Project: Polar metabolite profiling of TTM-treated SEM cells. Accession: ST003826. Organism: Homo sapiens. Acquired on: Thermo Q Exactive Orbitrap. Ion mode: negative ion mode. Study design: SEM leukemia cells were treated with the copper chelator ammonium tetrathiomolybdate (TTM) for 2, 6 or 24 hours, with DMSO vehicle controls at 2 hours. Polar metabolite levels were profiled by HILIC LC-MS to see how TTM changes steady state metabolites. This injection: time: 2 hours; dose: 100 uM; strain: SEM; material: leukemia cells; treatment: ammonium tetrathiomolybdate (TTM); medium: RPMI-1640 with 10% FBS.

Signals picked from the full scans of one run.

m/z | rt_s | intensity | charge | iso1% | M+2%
150.002 | 405 | 8.1e5 | - | - | -
433.079 | 405 | 8.1e5 | - | - | -
389.053 | 405 | 8.0e5 | - | - | -
183.030 | 405 | 7.0e5 | - | - | -
187.042 | 405 | 6.6e5 | - | - | -
393.084 | 405 | 6.5e5 | - | - | -
373.077 | 405 | 6.2e5 | - | - | -
367.051 | 405 | 6.1e5 | - | - | -
292.010 | 405 | 5.5e5 | - | - | -
439.035 | 405 | 5.1e5 | - | - | -
286.056 | 405 | 5.0e5 | - | - | -
255.062 | 405 | 4.9e5 | - | - | -
285.061 | 405 | 4.7e5 | - | - | -
433.098 | 405 | 4.3e5 | - | - | -
170.046 | 405 | 4.1e5 | - | - | -
405.084 | 405 | 4.1e5 | - | - | -
248.049 | 405 | 3.8e5 | - | - | -
95.014 | 405 | 3.6e5 | - | - | -
383.110 | 405 | 3.5e5 | - | - | -
407.099 | 405 | 3.3e5 | - | - | -
238.035 | 405 | 3.1e5 | - | - | -
255.051 | 405 | 3.0e5 | - | - | -
218.066 | 405 | 3.0e5 | - | - | -
125.035 | 405 | 2.7e5 | - | - | -
187.024 | 406 | 3.2e6 | - | - | -
203.019 | 406 | 2.0e6 | - | - | -
277.056 | 406 | 2.0e6 | - | - | -
409.079 | 406 | 1.2e6 | - | - | -
289.037 | 406 | 1.1e6 | - | - | -
168.030 | 406 | 1.0e6 | - | - | -
204.051 | 406 | 9.4e5 | - | - | -
437.074 | 406 | 8.2e5 | - | - | -
167.004 | 406 | 7.5e5 | - | - | -
322.004 | 406 | 7.3e5 | - | - | -
139.003 | 406 | 7.1e5 | - | - | -
527.006 | 406 | 5.8e5 | - | - | -
509.094 | 406 | 5.4e5 | - | - | -
537.089 | 406 | 5.1e5 | - | - | -
129.055 | 406 | 4.7e5 | - | - | -
158.046 | 406 | 4.2e5 | - | - | -
